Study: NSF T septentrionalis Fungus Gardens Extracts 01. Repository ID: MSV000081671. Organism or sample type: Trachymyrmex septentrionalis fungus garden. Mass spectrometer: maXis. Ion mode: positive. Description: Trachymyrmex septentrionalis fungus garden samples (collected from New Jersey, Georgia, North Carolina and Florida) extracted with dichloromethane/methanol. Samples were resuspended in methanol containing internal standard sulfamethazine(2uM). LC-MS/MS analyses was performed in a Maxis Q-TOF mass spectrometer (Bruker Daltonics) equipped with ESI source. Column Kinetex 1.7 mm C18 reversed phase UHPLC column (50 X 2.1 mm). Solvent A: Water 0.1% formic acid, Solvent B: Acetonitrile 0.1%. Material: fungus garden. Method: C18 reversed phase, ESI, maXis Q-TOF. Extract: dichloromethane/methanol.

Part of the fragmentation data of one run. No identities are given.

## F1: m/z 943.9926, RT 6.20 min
# abundant, 30-100%
944.0019
# less abundant, 5-30%
377.1013, 603.6008, 317.1425, 449.0951, 407.1658, 886.3751, 731.6987, 730.2314, 607.0612, 221.0267, 535.6309, 859.3197, 556.1246, 816.0657, 323.0411, 378.1413, 508.5328, 599.8256, 657.3268, 709.6176, 871.1581, 407.3387, 279.1519, 411.0334, 514.9148, 926.6372, 657.0071

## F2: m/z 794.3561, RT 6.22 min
# abundant, 30-100%
794.3567, 734.3272
# less abundant, 5-30%
402.7797, 371.2361, 735.3646, 243.1172, 323.1532, 256.9688, 743.3386, 613.8376, 646.5402, 685.0004, 479.1000, 703.5063, 292.2038, 755.3575, 791.5192, 728.9706, 351.2456, 546.9903, 307.2498, 675.1822, 395.1720, 678.2531, 540.2816, 592.2415, 699.8601, 752.2329

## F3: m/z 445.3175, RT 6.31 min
# abundant, 30-100%
445.3109
# less abundant, 5-30%
256.0953, 432.2020, 250.9732, 195.0254, 296.2432, 333.1568, 195.1181, 242.1524, 351.1220, 443.2661, 203.1834, 384.2967, 247.1701, 407.1655, 367.3331, 219.1427, 337.2028, 367.2933, 325.0028, 291.0760, 407.2868
# low abundance, 0-5%
380.2514, 191.1851, 352.9261, 364.2080, 314.8185

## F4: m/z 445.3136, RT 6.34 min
# abundant, 30-100%
445.3142
# less abundant, 5-30%
181.1207, 273.0827, 189.1587, 257.1932, 212.1452, 241.1831, 169.1018, 257.2351, 391.0732, 244.9584, 439.1936, 379.0122, 269.2046, 323.2036, 201.1606, 258.1061, 425.3355, 215.1381, 411.2570, 289.2202, 343.2370, 199.1235, 431.0000, 250.9715, 337.2608, 388.7041
# low abundance, 0-5%
265.0970

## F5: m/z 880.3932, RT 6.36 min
# abundant, 30-100%
880.3947, 820.3790
# less abundant, 5-30%
537.3349, 224.1054, 324.2589, 471.9665, 575.7005, 352.0855, 560.3304, 614.9785, 803.7564, 221.1335, 400.2183, 725.1556, 249.1832, 389.0762, 380.2531, 611.2433, 600.9499, 329.1628, 808.0318, 448.8431, 834.4979, 669.8229, 877.2288, 561.7200, 566.9130, 378.2385

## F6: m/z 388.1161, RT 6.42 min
# abundant, 30-100%
284.0547
# less abundant, 5-30%
388.1146, 231.1732, 268.9427, 295.2430, 309.9901, 352.2710, 195.1003, 301.1476, 232.9311, 285.0604, 215.9067, 255.0989, 275.1161, 284.1005
# low abundance, 0-5%
323.1675

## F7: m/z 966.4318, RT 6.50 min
# abundant, 30-100%
966.4245
# less abundant, 5-30%
183.1323, 907.3914, 331.2341, 390.1650, 906.3863, 873.1108, 646.8491, 291.1553, 448.0089, 535.2214, 570.1340, 704.6518, 737.0964, 706.9612, 413.2457, 641.1868, 704.8308, 293.1126, 511.4128, 511.2884, 279.2301, 566.3920, 671.9562, 860.5611, 903.1620, 256.1249, 611.8781

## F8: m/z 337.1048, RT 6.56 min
# abundant, 30-100%
233.0792
# less abundant, 5-30%
256.2653, 234.0856, 281.0399, 179.0325, 210.1289, 197.0444, 224.1380, 218.0598, 335.1810, 275.8939, 205.0853, 262.1191, 192.8885, 206.1124, 283.0557, 205.0519, 256.0114
# low abundance, 0-5%
240.9698, 315.1851, 283.9324, 191.0317

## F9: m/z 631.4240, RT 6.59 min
# abundant, 30-100%
335.1906, 317.1791, 353.2000, 336.1910
# less abundant, 5-30%
354.1968, 558.5789, 257.1979, 337.1084, 461.1635, 393.1277, 337.1747, 179.0345, 225.0453, 596.3927, 500.3408, 439.2438, 497.1578, 331.2183, 375.1738, 215.1449, 339.1562, 547.2412, 355.1942, 303.0705, 391.1840, 579.0969, 315.1858, 333.0753

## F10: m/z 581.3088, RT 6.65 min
# abundant, 30-100%
581.3113
# less abundant, 5-30%
211.1148, 404.1036, 265.1062, 579.3636, 468.3065, 539.4028, 355.1727, 231.1344, 323.2477, 418.1909, 424.2748, 176.9309, 352.1838, 177.0072, 570.2542, 290.2169, 306.1590, 371.2185, 243.0376, 496.2368, 525.2518, 265.0177, 461.0352, 528.8372, 527.2040, 561.3068, 285.2446

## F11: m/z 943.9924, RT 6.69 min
# abundant, 30-100%
943.9926
# less abundant, 5-30%
778.9686, 927.3123, 490.2863, 796.0152, 540.2498, 902.0908, 257.0996, 481.6785, 763.4255, 877.0109, 891.2520, 263.1135, 429.6504, 473.3770, 289.1868, 341.2035, 491.3036, 494.1513, 704.8156, 382.2360, 682.6445, 683.3574, 330.1370, 810.4326, 350.0763, 428.2983, 854.2022

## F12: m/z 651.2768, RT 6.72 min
# abundant, 30-100%
651.2752, 457.1839
# less abundant, 5-30%
233.0780, 205.0463, 427.1725, 441.1872, 216.0831, 428.1548, 335.2162, 381.1497, 207.0999, 248.1277, 234.0897, 249.1061, 247.1280, 423.1729, 349.2300
# low abundance, 0-5%
604.3915, 203.1009, 209.1270, 461.1259, 595.2731, 649.4024, 266.8771, 253.1959, 412.1382, 430.1465, 338.1520

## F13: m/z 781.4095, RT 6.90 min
# abundant, 30-100%
781.4077
# less abundant, 5-30%
319.2334, 721.3916, 659.6109, 778.8215, 321.0994
# low abundance, 0-5%
530.2296, 289.1736, 738.2453, 291.1383, 368.2112, 625.2563, 566.0656, 256.8379, 452.3003, 239.1750, 720.2886, 758.9819, 779.4943, 521.1366, 521.9750, 422.1838, 706.3012, 637.2653, 447.0569, 256.9604, 406.0434, 545.6583

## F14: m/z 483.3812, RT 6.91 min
# abundant, 30-100%
483.3781
# less abundant, 5-30%
324.2211, 352.2302, 303.1086, 463.2829, 481.2364, 439.3248, 403.9167, 437.1738, 447.2193, 421.3092, 265.1444, 481.3670, 353.9620, 465.1808, 194.8552, 270.9246, 290.9962, 439.2827, 267.1786, 340.1937, 316.9596, 233.1530, 480.3154
# low abundance, 0-5%
467.0971, 340.2476, 187.8670, 481.2861

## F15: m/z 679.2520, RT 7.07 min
# abundant, 30-100%
539.1689, 281.0782, 321.1106, 499.1376, 677.2921
# less abundant, 5-30%
323.1288, 486.1348, 347.1216, 435.1133, 603.2262, 395.0706, 259.0984, 643.2321, 363.1484, 409.1687, 600.1810, 335.1251, 380.1596, 268.2945, 387.1227, 540.1833, 415.0254, 373.0108, 473.1458, 411.1417, 501.1385, 579.5317, 263.1252

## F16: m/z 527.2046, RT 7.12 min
# abundant, 30-100%
527.2041
# less abundant, 5-30%
399.1874, 291.2859, 197.1401, 405.2808, 288.9051, 327.3178, 265.2135, 313.1991, 395.2206, 245.1646, 336.1090, 240.8687, 445.1786, 487.0404, 494.2664, 367.3336, 371.2527, 343.6989, 400.1960, 372.2188, 404.2066
# low abundance, 0-5%
521.7041

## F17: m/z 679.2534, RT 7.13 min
# abundant, 30-100%
539.1698, 281.0811, 499.1350, 435.1070, 363.1522, 259.0954
# less abundant, 5-30%
282.0851, 677.2928, 540.1723, 603.1893, 500.1342, 436.1139, 541.1731, 322.1230, 207.0303, 291.2356, 369.2537, 269.0776, 485.1269, 321.1065, 177.0192, 367.1184, 387.1729, 375.1519, 364.1669, 241.0545, 395.0764, 335.1216

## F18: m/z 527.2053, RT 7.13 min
# abundant, 30-100%
527.2014
# less abundant, 5-30%
469.3225, 461.7144, 493.2752, 313.1115, 245.0805, 384.2275, 353.2362, 292.8768, 507.3123, 352.9452, 184.0647, 413.2175, 352.9912, 465.2720, 287.2266, 483.3746, 375.1977, 346.8378, 217.1216, 324.7855, 423.3279, 522.0269, 381.3505, 506.3799, 331.2208, 482.3916

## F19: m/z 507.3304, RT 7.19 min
# abundant, 30-100%
507.3283
# less abundant, 5-30%
504.4701
# low abundance, 0-5%
345.2242, 404.0571, 447.3313, 439.2262, 327.2104, 320.9895, 467.3374, 313.0843, 372.2464, 489.2383, 255.1912, 248.2101, 307.7974, 323.1523, 201.1627, 468.2038, 453.2784, 447.8407, 428.3452, 283.1614, 406.2321, 429.2943, 265.0992, 505.3450, 250.8046, 288.2012

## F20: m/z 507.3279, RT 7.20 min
# abundant, 30-100%
507.3307
# less abundant, 5-30%
473.2814
# low abundance, 0-5%
207.1254, 184.8330, 271.0451, 228.9119, 239.1622, 228.9677, 234.1401, 345.2096, 281.1963, 245.2229, 338.1942, 199.1068, 470.3987, 287.0747, 489.2956, 421.2738, 431.0266, 415.1145, 463.1264, 330.9586, 505.2966, 488.3331, 346.1841, 481.1807, 421.2133, 254.0331

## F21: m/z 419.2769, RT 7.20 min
# abundant, 30-100%
419.2750
# less abundant, 5-30%
393.1917
# low abundance, 0-5%
321.1428, 333.1727, 372.2518, 265.2536, 263.0833, 204.9700, 293.1341, 293.9893, 313.1498, 350.9005, 399.2988, 200.1000, 301.0960, 377.0560, 308.8551, 315.1887, 397.1815, 371.1401, 249.1355, 309.1936, 341.7362, 362.0584

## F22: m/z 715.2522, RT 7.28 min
# abundant, 30-100%
715.2498
# less abundant, 5-30%
369.1096, 537.3286, 657.1964, 315.0626, 271.0113, 649.3239, 329.2097, 395.1886, 357.1065, 474.1909, 596.1927, 610.8277, 217.0849, 446.1698, 475.3178, 695.1587, 713.2540, 425.0761, 523.3638, 387.1140, 443.1462, 693.3931, 700.3544, 295.1114, 388.1190, 561.6838, 281.2145

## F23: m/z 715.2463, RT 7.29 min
# abundant, 30-100%
715.2548, 315.0624
# less abundant, 5-30%
369.1081, 611.1771, 658.2134, 253.0412, 265.0564, 277.1952, 355.1243, 243.0974, 552.7755, 370.3101, 655.3015, 254.0604, 624.0115, 393.9622, 343.0998, 581.2603, 354.1229, 699.4257, 467.3591, 647.2553, 269.9904, 413.2850, 327.1570, 646.3828, 623.0261, 295.1292

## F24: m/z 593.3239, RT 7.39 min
# abundant, 30-100%
593.3319
# less abundant, 5-30%
206.9025, 262.1503, 461.2866, 357.1411, 314.2103, 465.3031, 463.3265, 509.3043, 492.1338, 237.1060, 438.2698, 322.9162, 343.1870, 252.9200, 315.2307, 457.2883, 537.3527, 278.2130, 437.1192, 296.2585, 523.2386, 591.3639, 479.1607, 501.0631, 528.3146, 578.3417
# low abundance, 0-5%
497.0486

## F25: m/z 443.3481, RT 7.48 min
# abundant, 30-100%
203.1788, 305.0364, 183.1173, 383.2910, 244.9958, 317.2456, 342.9674, 187.1436, 428.4325, 192.1836, 259.1602, 425.3487, 341.0167, 399.0487, 441.3998, 219.2206, 415.3772, 283.2721, 371.1618, 407.3253, 195.1130, 295.1580, 177.1237, 269.2206, 325.2260, 333.2426, 348.9226, 173.0958

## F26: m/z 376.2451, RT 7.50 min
# abundant, 30-100%
376.2478, 264.1246
# less abundant, 5-30%
316.2218, 317.2361, 296.9925, 221.1868, 374.1823, 188.0638, 276.0162, 306.0244, 356.3312, 231.1033, 314.3004, 258.0184, 204.0956, 228.0444

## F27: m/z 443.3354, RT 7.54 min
# abundant, 30-100%
443.3367
# less abundant, 5-30%
187.0727, 333.2375, 256.2770, 225.1264, 206.0844, 165.0705, 206.1493, 233.1026, 239.1869, 385.1732, 241.1447, 290.1656, 194.0979, 210.1169, 283.2672, 300.2844, 367.1752, 264.1461, 383.3264, 296.1764, 321.2462, 284.2661
# low abundance, 0-5%
253.1893, 328.9822, 205.0807, 414.3124

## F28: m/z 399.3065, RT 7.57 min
# abundant, 30-100%
399.3076
# less abundant, 5-30%
307.0771, 349.2473, 209.1882, 397.2294, 241.1900, 317.1845, 377.1617, 355.1935, 353.1588, 331.2082, 189.1601
# low abundance, 0-5%
339.2933

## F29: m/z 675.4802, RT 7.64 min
# abundant, 30-100%
349.2316, 221.1167, 261.1458, 222.1177
# less abundant, 5-30%
350.2352, 220.1058, 219.1324, 331.2256, 409.1026, 321.1063, 638.5410, 251.1832, 248.1732, 409.2261, 180.1137, 673.4581, 273.1580, 509.3233, 299.0912, 291.2366, 262.1514, 357.8552, 263.0891, 287.1534, 380.2198, 261.0991, 498.2435, 238.0707

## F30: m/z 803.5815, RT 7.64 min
# abundant, 30-100%
221.1139, 349.2365, 261.1458
# less abundant, 5-30%
412.2233, 222.1224, 473.2365, 477.3216, 184.0720, 708.1677, 322.1253, 384.7366, 333.2335, 607.2361, 437.3099, 479.3328, 490.2260, 339.1809, 800.4354, 614.3666, 623.0796, 733.4952, 331.2148, 748.8729, 751.0445, 250.1118, 745.3917, 727.3594, 800.0459
